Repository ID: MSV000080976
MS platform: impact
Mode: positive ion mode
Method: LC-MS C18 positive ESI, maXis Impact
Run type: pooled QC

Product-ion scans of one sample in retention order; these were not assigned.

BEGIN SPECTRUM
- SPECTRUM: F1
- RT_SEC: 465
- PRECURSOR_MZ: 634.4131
117.097 6
175.139 3
331.213 4
433.245 3
549.326 3
605.412 3
605.907 3
606.417 2
631.451 3
634.411 100
END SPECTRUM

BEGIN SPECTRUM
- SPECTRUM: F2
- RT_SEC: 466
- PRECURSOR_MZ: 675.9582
103.044 52
117.095 55
175.137 49
186.131 40
405.216 40
463.250 34
649.429 41
649.930 39
672.447 100
673.450 36
END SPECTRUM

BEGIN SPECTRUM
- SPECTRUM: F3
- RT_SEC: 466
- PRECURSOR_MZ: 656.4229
103.044 2
117.096 4
175.138 3
233.179 2
419.226 2
447.295 1
593.358 2
627.416 3
651.392 2
656.423 100
END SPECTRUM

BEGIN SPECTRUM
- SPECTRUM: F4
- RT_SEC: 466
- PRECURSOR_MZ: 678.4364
99.090 2
103.044 2
115.080 2
117.096 3
175.137 3
233.179 2
331.215 2
597.939 2
637.366 2
678.437 100
END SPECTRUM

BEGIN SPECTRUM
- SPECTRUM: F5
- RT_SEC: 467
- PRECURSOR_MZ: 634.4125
117.098 3
175.136 2
375.197 2
389.251 2
491.278 2
549.315 1
605.410 3
605.911 1
607.366 1
634.411 100
END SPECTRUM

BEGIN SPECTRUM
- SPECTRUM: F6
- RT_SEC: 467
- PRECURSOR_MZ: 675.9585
103.047 39
117.098 49
175.136 31
233.181 55
313.201 26
405.214 33
579.337 27
672.450 100
672.961 47
673.441 42
END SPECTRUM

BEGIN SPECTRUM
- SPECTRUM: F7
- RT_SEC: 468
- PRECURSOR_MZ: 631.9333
99.086 46
103.045 75
117.098 100
175.137 87
233.175 45
357.188 43
491.284 70
549.325 52
605.411 71
629.434 62
END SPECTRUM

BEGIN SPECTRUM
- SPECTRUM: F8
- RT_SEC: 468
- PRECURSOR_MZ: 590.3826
131.077 10
403.243 6
554.372 44
554.877 33
555.378 7
587.439 4
590.384 100
END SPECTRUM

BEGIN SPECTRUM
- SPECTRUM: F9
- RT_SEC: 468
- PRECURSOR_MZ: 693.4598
131.077 8
175.137 7
233.178 5
331.211 5
656.421 11
656.923 11
690.434 15
691.457 26
691.954 4
693.457 100
END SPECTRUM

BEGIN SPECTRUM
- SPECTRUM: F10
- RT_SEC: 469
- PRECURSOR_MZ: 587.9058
117.098 15
131.078 12
331.220 14
554.373 100
554.877 45
555.375 29
END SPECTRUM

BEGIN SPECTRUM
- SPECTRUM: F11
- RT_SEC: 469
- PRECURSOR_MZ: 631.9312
117.096 85
175.140 100
233.183 35
313.202 54
447.295 36
491.290 40
605.413 73
605.906 35
628.416 38
628.919 44
END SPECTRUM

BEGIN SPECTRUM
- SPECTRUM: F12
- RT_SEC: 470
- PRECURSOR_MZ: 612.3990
175.139 6
233.185 5
471.394 4
583.394 6
612.401 100
END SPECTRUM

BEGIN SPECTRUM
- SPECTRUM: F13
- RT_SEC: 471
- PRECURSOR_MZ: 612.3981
115.081 2
117.061 2
117.097 5
175.136 3
563.353 3
583.395 4
583.909 3
612.400 100
END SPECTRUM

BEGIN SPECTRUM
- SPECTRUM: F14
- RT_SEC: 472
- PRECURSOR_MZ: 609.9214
583.397 81
583.890 100
607.381 78
END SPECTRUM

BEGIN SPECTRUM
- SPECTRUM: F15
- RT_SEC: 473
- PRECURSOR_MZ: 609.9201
117.059 24
117.095 27
175.137 56
233.180 35
389.212 22
447.260 27
505.327 24
583.400 100
583.894 40
606.406 24
END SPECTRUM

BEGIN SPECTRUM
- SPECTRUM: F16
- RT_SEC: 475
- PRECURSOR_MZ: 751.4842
117.099 12
175.138 3
233.182 4
313.203 4
389.251 3
447.305 4
711.963 16
713.952 4
725.432 4
751.483 100
END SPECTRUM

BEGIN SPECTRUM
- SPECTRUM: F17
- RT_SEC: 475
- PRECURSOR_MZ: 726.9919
99.086 45
117.096 100
118.101 30
131.076 29
157.129 34
175.139 80
233.180 53
565.322 37
623.359 27
723.476 31
END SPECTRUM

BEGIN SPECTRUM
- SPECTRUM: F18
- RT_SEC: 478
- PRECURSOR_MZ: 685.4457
117.098 6
157.128 2
175.139 4
186.129 2
233.179 2
325.217 2
371.238 2
389.249 3
656.440 2
685.445 100
END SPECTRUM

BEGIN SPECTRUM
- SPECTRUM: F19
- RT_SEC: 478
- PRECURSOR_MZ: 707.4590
99.088 2
103.045 3
117.097 7
131.077 2
175.138 6
186.130 3
405.213 3
521.296 2
695.422 4
707.458 100
END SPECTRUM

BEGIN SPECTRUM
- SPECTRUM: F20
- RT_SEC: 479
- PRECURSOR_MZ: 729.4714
117.097 7
157.112 5
175.138 6
233.180 5
313.200 3
447.291 3
507.278 2
623.369 3
681.407 4
729.469 100
END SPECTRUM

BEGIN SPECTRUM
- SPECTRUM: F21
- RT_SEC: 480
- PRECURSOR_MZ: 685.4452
81.038 2
87.051 2
117.097 5
131.078 2
175.137 4
331.210 2
361.189 2
389.253 2
419.228 2
685.445 100
END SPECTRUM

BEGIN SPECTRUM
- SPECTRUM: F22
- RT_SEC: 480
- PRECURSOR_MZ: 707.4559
117.098 6
157.108 3
175.138 4
233.180 2
331.218 2
447.288 2
463.258 2
521.291 2
695.421 2
707.458 100
END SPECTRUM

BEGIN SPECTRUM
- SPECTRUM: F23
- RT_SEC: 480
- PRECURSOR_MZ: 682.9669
103.044 35
117.098 48
157.109 40
175.138 100
205.111 34
447.296 37
477.271 37
593.358 33
651.398 32
656.437 34
END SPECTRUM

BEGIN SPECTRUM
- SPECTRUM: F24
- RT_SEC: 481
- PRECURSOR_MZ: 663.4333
103.045 2
117.098 4
157.124 2
375.204 2
389.252 2
433.251 2
491.281 3
549.330 3
634.430 2
663.432 100
END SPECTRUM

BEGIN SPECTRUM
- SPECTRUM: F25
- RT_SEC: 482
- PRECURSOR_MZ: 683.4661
99.089 34
117.098 100
157.127 31
175.138 45
313.200 33
361.189 42
447.299 37
593.352 45
597.953 43
651.393 34
END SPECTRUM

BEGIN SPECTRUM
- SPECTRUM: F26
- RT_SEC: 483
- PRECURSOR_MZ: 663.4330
81.038 2
103.046 3
117.096 4
175.137 2
331.213 2
375.202 2
433.243 2
607.370 2
634.934 2
663.432 100
END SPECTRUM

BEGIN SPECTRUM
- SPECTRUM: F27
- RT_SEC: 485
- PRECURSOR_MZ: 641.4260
115.079 3
117.063 3
117.096 3
157.107 3
175.139 6
233.189 3
389.222 3
612.415 5
641.423 100
END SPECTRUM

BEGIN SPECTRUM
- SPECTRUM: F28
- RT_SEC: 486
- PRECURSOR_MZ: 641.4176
117.098 6
175.138 4
331.216 2
389.223 2
447.261 2
505.328 2
581.379 3
612.421 4
612.923 2
641.420 100
END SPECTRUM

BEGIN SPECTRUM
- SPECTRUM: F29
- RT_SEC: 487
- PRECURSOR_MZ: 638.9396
117.096 54
175.138 39
233.178 34
393.086 32
525.185 63
563.330 35
581.244 100
612.427 48
612.916 56
637.311 33
END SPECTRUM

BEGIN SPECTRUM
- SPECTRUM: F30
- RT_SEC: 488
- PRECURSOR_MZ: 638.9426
117.098 75
331.176 32
337.031 32
389.213 36
447.256 34
505.301 43
581.247 100
612.424 49
636.066 32
637.309 32
END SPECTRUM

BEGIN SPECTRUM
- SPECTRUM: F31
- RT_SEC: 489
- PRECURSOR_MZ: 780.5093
99.087 4
117.096 6
175.136 4
186.130 6
233.180 3
389.257 3
505.336 3
693.985 7
725.426 4
780.506 100
END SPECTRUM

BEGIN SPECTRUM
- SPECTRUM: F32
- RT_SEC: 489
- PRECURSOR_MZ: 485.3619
483.383 10
485.364 100
END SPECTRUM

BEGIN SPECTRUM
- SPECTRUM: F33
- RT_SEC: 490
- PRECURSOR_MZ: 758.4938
117.097 6
157.111 4
175.138 4
233.179 4
313.201 3
449.234 3
681.404 3
713.960 5
739.447 3
758.492 100
END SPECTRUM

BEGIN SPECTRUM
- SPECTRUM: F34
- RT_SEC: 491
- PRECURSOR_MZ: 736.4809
99.087 2
117.097 2
157.110 3
175.138 6
233.180 2
389.254 2
447.299 3
579.339 2
637.378 3
736.480 100
END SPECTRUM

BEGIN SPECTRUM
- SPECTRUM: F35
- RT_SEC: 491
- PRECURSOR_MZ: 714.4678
87.052 2
117.097 3
147.069 2
157.109 2
175.140 3
389.252 3
419.227 3
651.396 2
709.432 2
714.466 100
END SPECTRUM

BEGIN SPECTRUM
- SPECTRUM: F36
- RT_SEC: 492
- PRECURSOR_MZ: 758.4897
99.086 3
117.097 3
175.139 5
186.130 3
233.180 3
391.193 4
507.282 3
681.398 2
713.955 6
758.491 100
END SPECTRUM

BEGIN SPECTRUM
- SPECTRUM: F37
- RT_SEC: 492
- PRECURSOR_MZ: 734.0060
103.043 49
117.096 100
157.110 37
175.136 82
233.180 58
405.211 55
447.286 56
521.294 38
695.421 39
730.493 54
END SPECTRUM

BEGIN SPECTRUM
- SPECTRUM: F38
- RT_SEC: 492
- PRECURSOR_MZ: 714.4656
117.097 6
175.138 4
389.256 3
419.225 3
447.294 2
477.270 2
593.349 3
651.395 4
709.432 3
714.465 100
END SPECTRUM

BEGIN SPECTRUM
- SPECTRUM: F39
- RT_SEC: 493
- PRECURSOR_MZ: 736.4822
117.096 7
175.137 3
186.129 3
233.182 3
347.172 3
389.250 3
405.210 3
521.295 3
695.425 3
736.478 100
END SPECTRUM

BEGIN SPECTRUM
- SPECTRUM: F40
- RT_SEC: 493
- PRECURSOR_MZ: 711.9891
103.046 49
117.098 100
175.138 91
233.179 59
389.255 44
419.227 52
447.300 48
477.265 62
651.394 41
709.434 75
END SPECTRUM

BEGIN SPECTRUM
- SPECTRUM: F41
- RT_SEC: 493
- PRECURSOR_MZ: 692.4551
117.098 4
175.138 5
233.181 3
375.202 3
433.238 2
447.297 3
607.360 3
665.408 4
689.433 2
692.453 100
END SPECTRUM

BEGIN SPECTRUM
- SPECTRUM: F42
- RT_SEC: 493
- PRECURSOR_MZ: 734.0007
99.087 19
108.093 20
117.097 33
157.128 21
175.138 33
233.180 24
695.419 19
729.984 28
730.497 100
730.999 40
END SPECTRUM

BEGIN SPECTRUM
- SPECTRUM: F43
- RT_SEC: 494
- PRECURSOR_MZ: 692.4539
117.097 4
175.138 2
186.129 3
313.203 2
389.254 3
433.245 2
447.299 2
549.327 2
607.367 2
692.452 100
END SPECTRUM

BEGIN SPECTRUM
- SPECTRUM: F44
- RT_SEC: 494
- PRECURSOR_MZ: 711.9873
117.096 100
157.107 35
175.138 56
233.176 45
389.251 42
535.304 40
708.474 36
708.794 52
709.126 50
709.449 52
END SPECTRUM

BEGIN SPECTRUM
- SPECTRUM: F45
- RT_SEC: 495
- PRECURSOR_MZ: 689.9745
103.046 48
117.098 87
157.108 46
175.138 100
233.175 43
433.245 52
447.295 50
549.327 46
665.417 52
686.461 54
END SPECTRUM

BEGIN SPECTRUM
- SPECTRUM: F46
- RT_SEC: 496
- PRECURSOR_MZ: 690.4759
103.044 23
117.098 100
157.126 34
175.138 56
233.179 25
375.200 24
433.246 27
491.284 37
505.332 34
665.406 38
END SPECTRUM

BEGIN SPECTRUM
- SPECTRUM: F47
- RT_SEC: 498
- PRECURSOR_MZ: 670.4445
117.060 3
117.098 7
175.139 3
215.148 2
389.218 3
447.253 3
505.293 3
621.390 3
641.442 3
670.438 100
END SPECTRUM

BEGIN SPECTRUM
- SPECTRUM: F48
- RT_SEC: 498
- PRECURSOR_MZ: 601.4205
117.096 99
175.137 100
177.116 69
331.213 59
389.254 93
447.296 65
484.302 58
505.334 67
598.701 57
599.687 79
END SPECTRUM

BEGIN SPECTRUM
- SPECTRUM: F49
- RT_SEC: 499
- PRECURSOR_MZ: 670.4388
87.050 3
117.096 4
157.109 3
175.137 4
447.292 4
505.294 4
563.343 3
641.441 3
641.933 3
670.438 100
END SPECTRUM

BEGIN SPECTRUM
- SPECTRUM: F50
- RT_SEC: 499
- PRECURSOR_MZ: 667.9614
117.097 80
175.137 60
389.218 37
389.252 32
505.304 32
641.445 30
664.761 77
665.103 100
665.433 91
665.772 43
END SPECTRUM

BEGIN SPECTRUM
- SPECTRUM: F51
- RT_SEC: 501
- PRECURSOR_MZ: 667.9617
117.062 33
117.096 37
157.126 32
175.140 46
389.220 38
505.300 32
621.376 31
664.768 87
665.098 100
665.436 72
END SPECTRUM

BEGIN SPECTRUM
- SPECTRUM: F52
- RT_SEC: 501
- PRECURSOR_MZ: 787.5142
117.097 7
158.082 3
175.141 4
233.179 5
389.255 3
447.293 4
505.338 3
565.318 3
623.368 3
787.513 100
END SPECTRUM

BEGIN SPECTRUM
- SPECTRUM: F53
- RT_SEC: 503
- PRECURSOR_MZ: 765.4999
117.098 6
157.110 4
175.138 3
186.130 3
233.179 3
389.254 3
637.379 3
695.419 4
753.468 5
765.500 100
END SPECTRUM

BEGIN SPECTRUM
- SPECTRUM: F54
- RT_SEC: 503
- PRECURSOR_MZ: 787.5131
117.097 7
157.128 6
175.137 6
186.129 6
233.178 5
389.254 5
391.199 4
507.281 4
739.439 7
787.512 100
END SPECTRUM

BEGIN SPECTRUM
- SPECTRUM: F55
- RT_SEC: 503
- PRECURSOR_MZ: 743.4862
99.086 3
103.046 3
117.097 6
175.140 4
389.251 3
447.293 3
505.338 3
535.312 2
709.434 4
743.487 100
END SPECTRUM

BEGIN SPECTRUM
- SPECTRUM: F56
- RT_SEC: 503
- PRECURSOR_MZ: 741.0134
117.097 100
157.127 60
175.138 81
233.182 53
313.202 46
331.212 53
389.254 51
447.292 58
535.310 79
593.352 47
END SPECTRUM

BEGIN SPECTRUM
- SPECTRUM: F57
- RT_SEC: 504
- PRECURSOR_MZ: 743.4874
103.047 6
117.098 5
175.139 3
186.128 4
233.181 3
389.253 3
447.290 4
651.394 4
709.437 3
743.487 100
END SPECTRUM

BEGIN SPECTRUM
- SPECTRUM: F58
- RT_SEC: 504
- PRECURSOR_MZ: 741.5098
103.046 32
117.097 66
157.109 40
175.137 100
186.129 30
233.179 47
389.252 32
419.229 43
651.391 36
709.438 44
END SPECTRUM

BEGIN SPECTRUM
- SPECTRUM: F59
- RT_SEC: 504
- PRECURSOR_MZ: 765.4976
103.045 5
117.097 5
157.128 3
175.137 6
186.132 7
389.253 4
505.335 3
637.378 5
753.470 4
765.501 100
END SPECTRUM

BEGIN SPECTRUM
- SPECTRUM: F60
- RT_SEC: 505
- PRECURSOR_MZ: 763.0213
115.080 42
117.097 86
175.139 64
186.128 46
389.254 46
447.292 43
753.463 43
759.007 42
759.513 100
760.014 46
END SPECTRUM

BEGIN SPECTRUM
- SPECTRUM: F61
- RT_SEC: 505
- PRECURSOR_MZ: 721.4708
103.045 4
117.097 5
175.139 4
389.258 3
433.242 3
447.297 4
491.283 3
607.361 3
665.400 3
721.473 100
END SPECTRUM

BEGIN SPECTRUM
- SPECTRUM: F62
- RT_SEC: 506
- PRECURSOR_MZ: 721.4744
117.097 7
175.138 4
186.129 3
375.203 3
389.258 4
433.242 3
447.295 3
491.283 3
549.327 3
721.475 100
END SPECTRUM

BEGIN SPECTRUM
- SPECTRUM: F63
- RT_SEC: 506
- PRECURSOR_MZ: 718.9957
99.087 43
103.046 48
117.098 100
175.137 83
186.128 37
233.182 52
389.252 41
447.293 38
505.329 46
549.330 40
END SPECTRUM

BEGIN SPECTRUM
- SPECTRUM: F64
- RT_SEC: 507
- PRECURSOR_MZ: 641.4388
117.098 6
157.113 3
175.137 3
313.204 2
389.251 5
447.296 5
505.336 4
563.368 3
621.425 4
641.438 100
END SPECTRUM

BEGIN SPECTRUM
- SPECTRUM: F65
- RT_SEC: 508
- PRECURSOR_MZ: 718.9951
103.045 43
117.096 100
157.127 39
175.139 68
186.129 32
233.178 51
375.203 32
389.252 38
447.298 35
505.322 28
END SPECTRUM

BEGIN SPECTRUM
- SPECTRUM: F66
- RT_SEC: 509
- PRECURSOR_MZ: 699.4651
87.050 4
89.068 6
99.086 6
117.097 10
175.136 4
371.246 5
505.311 4
697.092 4
697.434 5
699.460 100
END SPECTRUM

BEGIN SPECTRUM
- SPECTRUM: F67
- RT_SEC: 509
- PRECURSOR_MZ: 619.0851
99.089 35
117.096 99
133.091 50
175.137 57
177.115 53
232.135 47
389.255 100
447.295 87
505.334 50
615.580 35
END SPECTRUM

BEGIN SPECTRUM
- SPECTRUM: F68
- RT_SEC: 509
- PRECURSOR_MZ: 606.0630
117.097 16
133.092 10
175.137 12
339.225 10
389.256 13
447.299 17
603.400 12
603.709 9
604.371 9
606.059 100
END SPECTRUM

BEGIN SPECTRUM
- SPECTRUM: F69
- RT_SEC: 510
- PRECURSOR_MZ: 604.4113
117.095 74
133.093 34
144.081 34
175.139 70
331.210 44
389.253 100
447.294 62
505.336 31
553.321 35
563.378 37
END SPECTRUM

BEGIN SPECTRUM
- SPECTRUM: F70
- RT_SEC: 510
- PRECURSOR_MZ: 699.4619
117.097 6
175.138 6
233.177 3
389.222 4
447.292 3
563.342 5
621.384 3
670.456 4
679.434 3
699.460 100
END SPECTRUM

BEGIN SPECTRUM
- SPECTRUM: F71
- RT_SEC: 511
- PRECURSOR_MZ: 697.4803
117.098 100
157.124 61
175.137 61
331.211 29
447.254 31
447.294 47
505.305 31
621.387 37
639.761 38
670.461 38
END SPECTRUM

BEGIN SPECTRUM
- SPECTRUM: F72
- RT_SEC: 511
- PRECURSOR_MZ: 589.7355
115.082 69
117.098 81
175.138 75
233.179 60
389.254 95
447.294 100
505.339 67
509.292 60
563.375 57
567.346 51
END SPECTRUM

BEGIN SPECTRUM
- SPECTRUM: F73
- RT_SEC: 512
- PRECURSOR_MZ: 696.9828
117.097 100
157.129 61
175.138 56
233.182 54
389.219 77
389.251 75
505.308 69
621.387 64
679.426 56
693.975 50
END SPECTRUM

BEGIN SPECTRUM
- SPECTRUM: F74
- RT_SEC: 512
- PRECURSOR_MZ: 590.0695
117.097 74
175.136 50
313.202 38
389.253 100
393.206 43
411.250 41
447.298 51
469.292 40
505.335 53
567.339 41
END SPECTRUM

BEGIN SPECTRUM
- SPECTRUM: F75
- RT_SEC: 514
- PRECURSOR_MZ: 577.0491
117.098 12
133.093 10
175.140 11
331.210 9
349.189 9
371.240 9
389.255 11
447.291 16
505.324 15
577.045 100
END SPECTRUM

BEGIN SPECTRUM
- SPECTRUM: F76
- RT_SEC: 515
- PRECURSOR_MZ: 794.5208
103.045 3
117.097 4
157.128 5
175.138 5
186.130 4
347.171 3
389.254 3
447.295 3
753.461 3
794.521 100
END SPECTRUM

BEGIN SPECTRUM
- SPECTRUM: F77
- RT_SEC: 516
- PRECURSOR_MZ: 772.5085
99.087 3
117.097 5
157.110 4
233.178 3
389.250 3
447.293 4
593.350 4
709.434 3
767.479 3
772.508 100
END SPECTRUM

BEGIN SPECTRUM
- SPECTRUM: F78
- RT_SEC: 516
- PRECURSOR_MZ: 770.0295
103.045 33
117.097 100
175.138 74
186.129 61
233.179 36
389.254 41
419.221 35
447.291 45
651.396 36
709.439 50
END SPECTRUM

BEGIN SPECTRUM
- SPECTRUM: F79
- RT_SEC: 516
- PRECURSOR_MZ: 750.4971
117.097 5
175.138 4
389.255 4
711.963 7
723.446 4
747.486 7
747.817 14
748.160 9
748.489 4
750.495 100
END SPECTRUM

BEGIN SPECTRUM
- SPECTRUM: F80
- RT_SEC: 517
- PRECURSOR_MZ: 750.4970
103.045 5
117.097 7
175.137 5
375.203 4
711.958 6
747.485 10
747.820 11
748.143 5
748.493 4
750.495 100
END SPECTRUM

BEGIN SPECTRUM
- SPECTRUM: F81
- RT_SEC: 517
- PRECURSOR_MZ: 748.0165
103.046 37
115.081 44
117.098 100
157.128 39
175.137 69
389.256 38
433.245 32
447.294 27
549.328 35
607.368 30
END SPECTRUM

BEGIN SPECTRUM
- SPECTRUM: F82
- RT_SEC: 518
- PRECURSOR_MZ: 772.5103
103.046 3
117.098 8
157.113 3
175.139 6
389.252 5
447.296 4
505.337 4
651.383 3
709.433 5
772.511 100
END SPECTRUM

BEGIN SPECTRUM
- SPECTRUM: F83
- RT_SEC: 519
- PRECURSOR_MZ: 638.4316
117.098 100
133.090 78
175.138 73
233.179 50
389.256 68
447.294 88
505.338 48
621.412 52
635.411 60
635.749 52
END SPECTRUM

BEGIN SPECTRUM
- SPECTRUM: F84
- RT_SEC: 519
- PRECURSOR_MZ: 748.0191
117.097 100
175.137 64
186.130 86
233.177 61
389.252 61
433.244 57
447.293 46
505.333 44
665.411 51
723.447 47
END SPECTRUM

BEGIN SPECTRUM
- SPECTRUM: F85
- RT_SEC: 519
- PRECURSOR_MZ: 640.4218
115.081 7
117.097 17
177.117 6
331.209 6
389.254 6
447.302 10
505.339 10
563.383 8
621.424 8
640.420 100
END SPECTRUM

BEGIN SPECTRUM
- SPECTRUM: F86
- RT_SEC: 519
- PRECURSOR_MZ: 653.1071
87.050 37
89.066 44
117.096 100
133.092 60
175.138 57
389.252 66
505.330 36
641.372 51
649.750 35
650.083 39
END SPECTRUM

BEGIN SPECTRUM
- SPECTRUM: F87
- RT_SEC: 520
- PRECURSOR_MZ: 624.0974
89.067 18
115.081 18
117.097 37
133.092 16
175.138 22
389.255 20
447.293 27
621.422 40
622.029 100
622.422 19
END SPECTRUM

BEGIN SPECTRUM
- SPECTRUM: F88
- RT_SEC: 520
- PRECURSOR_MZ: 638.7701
99.088 45
117.097 100
133.093 40
175.138 93
389.250 73
447.290 62
505.337 65
542.336 52
563.377 61
597.345 58
END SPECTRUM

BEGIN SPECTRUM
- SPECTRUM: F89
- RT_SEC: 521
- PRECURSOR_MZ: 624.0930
117.098 30
133.090 19
175.139 22
331.213 16
389.252 32
447.291 22
491.313 19
611.363 17
621.409 18
622.032 100
END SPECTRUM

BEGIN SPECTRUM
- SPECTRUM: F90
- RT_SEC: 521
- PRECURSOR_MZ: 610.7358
117.098 11
133.093 8
175.137 8
389.256 14
447.299 11
505.335 10
567.337 7
608.379 7
608.712 7
610.736 100
END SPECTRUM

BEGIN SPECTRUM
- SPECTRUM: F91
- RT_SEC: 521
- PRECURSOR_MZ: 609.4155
117.096 100
133.090 51
175.138 54
177.118 43
313.204 58
393.216 44
447.287 63
505.330 57
563.376 48
606.403 58
END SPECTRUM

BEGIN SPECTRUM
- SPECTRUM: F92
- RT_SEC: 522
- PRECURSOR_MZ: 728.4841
99.087 4
117.098 8
157.109 3
175.139 4
389.220 5
389.255 5
447.262 5
447.292 4
505.302 4
728.482 100
END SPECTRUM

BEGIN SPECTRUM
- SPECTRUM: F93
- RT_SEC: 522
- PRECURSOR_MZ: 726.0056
117.098 100
157.127 47
175.136 81
233.177 56
331.209 50
389.253 58
447.285 80
505.305 55
563.355 57
679.426 56
END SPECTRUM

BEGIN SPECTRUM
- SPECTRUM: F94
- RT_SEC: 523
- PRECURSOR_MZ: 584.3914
117.097 17
299.144 47
377.179 13
519.324 14
559.369 15
581.388 52
581.718 47
582.057 25
582.370 100
582.872 52
END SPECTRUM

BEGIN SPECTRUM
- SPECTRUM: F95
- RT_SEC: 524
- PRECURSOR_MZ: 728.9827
117.097 10
175.141 7
389.217 6
389.255 5
447.256 6
447.296 5
563.349 4
679.429 4
699.472 4
728.983 100
END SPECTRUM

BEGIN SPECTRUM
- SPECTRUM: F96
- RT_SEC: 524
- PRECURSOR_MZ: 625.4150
117.097 13
175.138 7
389.255 12
437.240 6
447.293 11
505.328 7
563.378 4
621.424 4
622.034 21
625.410 100
END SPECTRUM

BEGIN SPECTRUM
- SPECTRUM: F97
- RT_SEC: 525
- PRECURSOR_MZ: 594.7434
117.097 76
133.091 66
175.139 49
331.213 42
349.187 51
389.252 73
447.291 100
505.331 65
523.302 47
563.383 48
END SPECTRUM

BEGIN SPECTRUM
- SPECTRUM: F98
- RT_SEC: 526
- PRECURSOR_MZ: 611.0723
87.052 6
117.095 12
175.137 6
186.129 5
389.252 7
390.258 5
447.293 9
505.334 10
563.378 8
611.066 100
END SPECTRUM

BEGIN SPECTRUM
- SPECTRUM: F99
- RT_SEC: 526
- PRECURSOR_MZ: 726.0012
99.087 20
117.097 31
175.138 22
389.250 19
505.337 20
679.445 19
721.992 41
722.496 100
722.999 59
723.488 23
END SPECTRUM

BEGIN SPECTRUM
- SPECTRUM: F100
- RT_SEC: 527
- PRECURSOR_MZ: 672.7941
117.097 8
166.096 6
175.139 10
419.259 6
447.292 5
614.749 4
669.446 15
669.948 16
670.458 100
670.959 79
END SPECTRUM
